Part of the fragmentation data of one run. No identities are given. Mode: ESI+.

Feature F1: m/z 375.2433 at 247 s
Dominant (70-100%): 375.2433 | Minor (10-30%): 373.1921 | Trace (0-10%): 95.0581 97.0375 105.0445 107.0613 109.0783 119.0621 121.0767 123.0938 131.0620 133.0782 137.0730 147.0943 153.0720 157.0808 161.0740 163.0517 173.1144 175.0524 177.0738 183.0968 199.0944 243.0788 243.1215 244.1272 275.1115 287.1452 315.1411 315.1846 317.1263 327.1789 355.1762 356.1842 357.1913 357.2286

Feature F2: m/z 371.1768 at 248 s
Dominant (70-100%): 371.1755 | Minor (10-30%): 95.0590 119.0620 133.0783 195.0832 197.0716 212.8965 227.9179 247.9196 290.9706 327.1907 331.1438 355.1804 | Trace (0-10%): 138.9831 161.1111 163.0510 173.0767 217.1439 228.8978 267.9279 285.1339 286.2152 355.9434 369.1588

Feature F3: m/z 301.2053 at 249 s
Dominant (70-100%): 119.0615 145.0795 157.0810 159.0969 | Major (30-70%): 93.0423 105.0437 107.0603 121.0399 121.0773 131.0620 133.0781 135.0577 135.0941 137.0735 143.0640 147.0960 149.0755 151.0901 161.0746 163.0921 171.0986 175.0916 185.1167 187.1289 | Minor (10-30%): 81.0401 91.0254 95.0590 147.0588 161.1120 169.0839 173.1142 183.0981 199.1301 215.1244 227.1655 229.1445

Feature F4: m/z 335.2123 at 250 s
Dominant (70-100%): 133.0790 | Major (30-70%): 93.0413 105.0432 107.0593 119.0615 121.0767 131.0635 137.0735 145.0803 157.0822 163.0923 171.0989 199.0949 213.1469 | Minor (10-30%): 91.0264 117.0439 121.0414 135.0587 135.0947 143.0632 147.0947 149.0753 151.0894 155.0636 159.0968 160.1026 161.0749 161.1110 173.1140 175.0936 183.0963 185.1131 187.0934 197.1150 200.0987 241.1446

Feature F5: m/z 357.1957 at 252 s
Dominant (70-100%): 357.1950 | Major (30-70%): 355.1785 | Minor (10-30%): 231.1222 339.1867 341.2013 | Trace (0-10%): 93.0433 95.0572 107.0587 109.0440 124.9682 131.0614 143.0641 145.0801 161.0764 163.0541 169.0830 171.0638 175.0946 185.0324 186.9266 199.0943 199.1314 203.0909 205.0639 206.9167 211.1356 220.9274 241.1433 247.1142 257.1423 259.1563 313.1666 327.1843 329.1663

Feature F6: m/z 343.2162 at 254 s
Dominant (70-100%): 343.2151 | Major (30-70%): 341.1995 | Minor (10-30%): 147.0952 157.0798 159.0961 341.1649 | Trace (0-10%): 81.0404 93.0449 105.0433 108.0522 119.0628 129.0472 131.0657 133.0795 137.0374 143.0624 145.0832 146.0799 148.0942 155.0659 156.0730 161.1082 169.0807 171.0994 173.1125 183.0959 184.1054 197.1145 199.1303 211.1354 215.1687 217.0341 225.1483 229.1481 267.1199 317.2534

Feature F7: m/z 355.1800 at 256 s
Dominant (70-100%): 355.1804 | Minor (10-30%): 84.9316 93.0410 109.0370 133.0775 135.0929 141.0025 145.0435 145.0792 148.9894 151.0497 163.0552 171.0952 179.0877 187.0056 189.0241 195.0949 201.0244 201.0703 203.0430 215.0500 221.0405 232.0892 271.1214 281.1671 303.1178 325.1670 330.9103 339.1874 353.1457

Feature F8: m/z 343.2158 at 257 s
Dominant (70-100%): 343.2157 | Major (30-70%): 341.1991 | Minor (10-30%): 185.1172 | Trace (0-10%): 93.0422 105.0419 107.0594 109.0768 121.0738 123.0586 123.0928 125.0732 133.0787 135.0577 135.0949 137.0727 138.9855 141.0476 143.0641 145.0781 147.0937 149.1106 157.0795 159.0966 161.1109 171.0978 173.1146 188.8984 199.1324 213.1454 215.1588 225.1485 233.0983 245.0990 257.2128 285.2079 341.1658

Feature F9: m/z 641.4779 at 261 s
Dominant (70-100%): 257.2129 285.2093 | Major (30-70%): 187.1303 267.1982 | Minor (10-30%): 121.0767 131.0614 135.0948 137.0731 145.0792 147.0945 149.1116 159.0966 161.1128 163.0923 173.1138 197.1145 199.1316 201.1485 211.1329 215.1626 225.1495 227.1642 258.2164 268.2021 286.2129 343.2159 | Trace (0-10%): 95.0583 107.0590 119.0608 133.0782 157.0809 169.0820 175.1291 183.0987 213.1458 215.1257

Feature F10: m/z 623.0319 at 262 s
Dominant (70-100%): 540.0037 623.0315 | Minor (10-30%): 393.9642 455.9821 475.9890 477.9849 558.0145 | Trace (0-10%): 289.9328 331.9445 351.9510 413.9711 415.9660 457.9778 541.0070

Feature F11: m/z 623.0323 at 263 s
Dominant (70-100%): 540.0046 623.0326 | Major (30-70%): 477.9851 | Minor (10-30%): 393.9646 413.9725 415.9675 455.9830 475.9900 541.0076 558.0156 | Trace (0-10%): 287.9359 289.9318 291.9282 331.9451 351.9518 353.9454 457.9787 478.9843

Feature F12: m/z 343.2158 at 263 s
Dominant (70-100%): 343.2155 | Minor (10-30%): 279.1156 341.1987 | Trace (0-10%): 95.0221 95.0578 105.0438 107.0593 121.0763 123.0583 131.0633 135.0570 137.0766 138.9874 145.0795 149.0758 157.0797 159.0957 160.0986 161.1123 169.0801 175.0915 183.0998 201.1458 221.0710 239.0808 253.1006 261.1042 262.1053 267.1987 271.1222 281.1284 283.1147 291.0818 324.1639 329.1680 341.1668

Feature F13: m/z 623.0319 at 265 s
Dominant (70-100%): 540.0041 623.0317 | Minor (10-30%): 393.9636 413.9709 415.9670 455.9832 475.9904 477.9856 558.0154 | Trace (0-10%): 269.9262 287.9369 289.9323 331.9442 333.9411 351.9531 353.9472 373.9580 457.9778 478.9824 541.0073 559.0201

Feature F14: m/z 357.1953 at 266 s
Dominant (70-100%): 357.1944 | Major (30-70%): 355.1816 | Minor (10-30%): 91.0278 | Trace (0-10%): 90.9490 105.0439 110.9506 119.0600 123.0577 135.0579 145.0748 155.0673 159.0958 161.0023 169.0870 173.0768 177.0718 183.0936 185.0820 191.0864 197.1191 201.1075 211.1299 227.1640 239.1626 285.0956 297.1353 313.1616 339.1798 341.1974

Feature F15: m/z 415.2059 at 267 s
Dominant (70-100%): 119.0614 | Minor (10-30%): 107.0600 120.0645 135.0581 | Trace (0-10%): 91.0271

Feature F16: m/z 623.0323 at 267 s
Dominant (70-100%): 540.0040 623.0320 | Minor (10-30%): 393.9649 413.9716 415.9664 455.9835 475.9896 477.9863 558.0145 | Trace (0-10%): 289.9321 331.9446 351.9514 395.9598 457.9789 541.0079

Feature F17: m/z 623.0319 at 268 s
Dominant (70-100%): 540.0043 623.0314 | Minor (10-30%): 393.9641 415.9663 455.9830 475.9907 477.9853 541.0063 558.0156 | Trace (0-10%): 289.9318 291.9279 331.9455 351.9519 373.9554 413.9718 457.9802

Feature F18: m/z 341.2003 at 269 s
Dominant (70-100%): 341.2001 | Minor (10-30%): 339.1823 | Trace (0-10%): 81.0421 121.0781 129.0460 135.0921 137.0731 143.0634 147.0920 149.1115 157.0805 159.0921 169.0850 189.0733 209.0296 227.1651 243.0763 253.0574 283.1975 285.2148 325.1728

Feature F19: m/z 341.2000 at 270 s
Dominant (70-100%): 341.1999 | Minor (10-30%): 339.1785 | Trace (0-10%): 84.9304 107.0239 130.9581 133.0785 135.0598 140.9993 156.0719 159.0965 166.9874 192.9080 198.0060 315.1351

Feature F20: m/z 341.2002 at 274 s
Dominant (70-100%): 341.2004 | Minor (10-30%): 145.0806 | Trace (0-10%): 81.0407 95.0583 105.0405 109.0777 119.0610 133.0769 149.0757 156.0703 159.0130 165.0762 175.1329 177.1095 191.0947 195.1066 199.0116 214.1536 218.0962 241.0576 247.0930 279.1114 323.1859 339.1852

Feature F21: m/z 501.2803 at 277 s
Dominant (70-100%): 343.2151 | Minor (10-30%): 344.2182 481.2887 499.2614 499.2999 501.2745 | Trace (0-10%): 107.0588 121.0765 139.0539 140.0487 147.1000 165.0722 176.9999 177.0715 181.0291 188.9018 209.0699 216.1690 231.1215 243.1574 258.1432 275.1289 290.1340 291.1441 303.1061 321.1371 327.1047 331.1884 341.1990 342.1892 357.1638 359.1905 385.1896 391.1727 405.1937 481.2564

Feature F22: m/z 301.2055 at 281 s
Dominant (70-100%): 105.0433 107.0596 119.0616 131.0626 133.0778 145.0788 157.0804 159.0963 | Major (30-70%): 93.0429 95.0584 121.0770 135.0939 142.0554 143.0630 147.0962 149.0736 155.0659 161.0777 161.1123 163.0911 167.0676 171.0972 173.1136 175.0940 183.0985 185.1142 187.1306 197.1153 199.1313 241.1461 284.2859 301.2070 | Minor (10-30%): 81.0405 149.1101 169.0830 187.0931

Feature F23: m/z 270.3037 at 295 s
Dominant (70-100%): 270.3034 | Major (30-70%): 186.2044 | Trace (0-10%): 85.0724 102.1020 184.1877 187.2069

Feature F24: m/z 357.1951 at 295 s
Dominant (70-100%): 355.1804 | Minor (10-30%): 337.1670 357.1942 | Trace (0-10%): 131.0615 147.0932 185.1134 191.0834 199.1269 259.1156 338.1720

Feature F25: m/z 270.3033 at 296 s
Dominant (70-100%): 270.3034 | Major (30-70%): 186.2039 | Trace (0-10%): 102.1022 131.0617 184.1874 187.2071

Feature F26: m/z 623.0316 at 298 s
Dominant (70-100%): 540.0040 623.0317 | Minor (10-30%): 393.9642 413.9706 415.9676 455.9820 475.9906 477.9854 541.0052 558.0159 | Trace (0-10%): 287.9351 289.9316 329.9484 331.9449 351.9516 395.9589 457.9798 478.9848

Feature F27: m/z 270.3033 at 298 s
Dominant (70-100%): 270.3036 | Major (30-70%): 186.2039 | Trace (0-10%): 85.0760 102.1017 107.0580 131.0611 153.0542 157.0835 184.1872 187.2075

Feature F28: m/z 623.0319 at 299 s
Dominant (70-100%): 540.0040 623.0320 | Major (30-70%): 477.9854 | Minor (10-30%): 331.9453 393.9634 413.9711 415.9680 455.9829 475.9905 541.0073 558.0161 | Trace (0-10%): 289.9321 290.9150 351.9520 353.9458 457.9781 559.0151

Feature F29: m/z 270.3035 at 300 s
Dominant (70-100%): 270.3033 | Minor (10-30%): 186.2034 | Trace (0-10%): 84.9297 102.1026 107.0609 114.1004 121.0799 129.0498 130.0560 131.0620 145.0779 146.0790 157.0799 158.1697 158.9050 159.0968 169.0800 171.0980 173.1155 184.1892 187.2068 199.1310 226.2383 251.1724

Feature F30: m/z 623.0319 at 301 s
Dominant (70-100%): 540.0039 623.0322 | Minor (10-30%): 393.9641 413.9709 415.9670 455.9826 475.9909 477.9863 558.0156 | Trace (0-10%): 125.9679 269.9253 289.9314 329.9503 331.9447 351.9522 353.9474 373.9586 395.9588 457.9796 478.9886 541.0067

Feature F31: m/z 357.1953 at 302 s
Dominant (70-100%): 357.1930 | Major (30-70%): 355.1802 | Trace (0-10%): 105.0457 119.0615 123.0584 131.0658 133.0781 157.0817 159.0599 173.1108 180.9114 197.1161 205.1047 233.1191 243.1209 291.1545 329.8804 339.1845 355.2155

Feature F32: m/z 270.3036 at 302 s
Dominant (70-100%): 270.3029 | Major (30-70%): 186.2028 | Trace (0-10%): 105.0425 117.0471 120.8630 131.0643 135.0924 144.0747 149.0762 157.0828 158.1717 159.0941 171.0962 175.1297 179.0125 184.1869 187.2068 189.0300 190.1141 215.1725 226.2398

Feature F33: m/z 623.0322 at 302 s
Dominant (70-100%): 540.0045 623.0317 | Major (30-70%): 477.9856 | Minor (10-30%): 393.9637 413.9723 415.9671 455.9835 475.9906 541.0079 558.0153 | Trace (0-10%): 289.9309 290.9165 329.9497 331.9447 351.9512 353.9474 457.9808

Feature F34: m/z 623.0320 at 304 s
Dominant (70-100%): 540.0040 623.0315 | Major (30-70%): 477.9849 | Minor (10-30%): 393.9644 413.9714 415.9668 455.9829 475.9894 558.0154 | Trace (0-10%): 289.9323 331.9452 351.9525 353.9466 395.9615 457.9794 478.9848 541.0068

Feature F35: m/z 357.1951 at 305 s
Dominant (70-100%): 357.1965 | Major (30-70%): 355.1783 | Minor (10-30%): 131.0630 133.0794 143.0636 243.1258 | Trace (0-10%): 93.0430 119.0617 130.9784 133.0403 147.0571 147.1015 156.0733 157.0803 159.1002 169.0794 171.0976 182.0903 187.0936 236.0956 253.1814 265.0748 289.9076 339.1773

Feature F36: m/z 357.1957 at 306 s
Dominant (70-100%): 355.1800 357.1934 | Minor (10-30%): 105.0437 197.1138 211.1354 | Trace (0-10%): 95.0217 106.0514 125.0700 129.0462 137.0735 151.0900 157.0812 163.0913 169.0808 176.0276 177.1099 186.1169 191.0874 196.8835 215.1203 243.1608 251.1147 252.9402 339.1814

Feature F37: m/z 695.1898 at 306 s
Dominant (70-100%): 695.1798 | Minor (10-30%): 327.1800 341.1995 343.2138 355.1886 357.1968 373.1514 373.1910 375.1717 375.2049 377.1560 693.3833 693.4278 | Trace (0-10%): 93.0431 151.0549 159.1019 183.0996 187.0904 197.1192 215.1251 233.1004 285.1373 301.1718 335.1419 345.1584 351.1821 359.1581 359.2144 371.1813 377.2188 377.2640 378.1768 389.2238 395.1767 622.0254 675.3672

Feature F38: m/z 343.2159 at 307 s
Dominant (70-100%): 343.2159 | Major (30-70%): 341.1996 | Trace (0-10%): 81.0404 93.0424 105.0427 107.0596 119.0607 130.0600 131.0642 133.0780 134.0717 143.0664 145.0791 147.0969 149.0408 151.0905 161.0089 161.0876 173.0022 173.1119 179.0273 182.0933 189.1129 197.1133 209.1218 225.1455 234.1171 243.1228 253.1802 271.1273 286.2069 313.1912 325.2076

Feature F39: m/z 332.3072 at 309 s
Dominant (70-100%): 284.2828 | Major (30-70%): 332.3056 | Minor (10-30%): 88.0484 285.2865 | Trace (0-10%): 105.0449 118.0618 119.0617 149.0742 157.0787 165.0711 173.0755 231.1236 314.2965

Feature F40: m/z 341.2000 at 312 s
Dominant (70-100%): 341.1997 | Minor (10-30%): 339.1874 | Trace (0-10%): 131.0660 147.0932 155.0182 187.1264 222.0394 257.0970 257.1348 265.0912 276.9446 282.2685 325.2056

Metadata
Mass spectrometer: maXis
Extract: dichloromethane-methanol (1:1)
Method: C18 reverse phase, ESI positive, maXis
Run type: standard
Project: Sarcophyton coral samples from Palau
Tags: coral
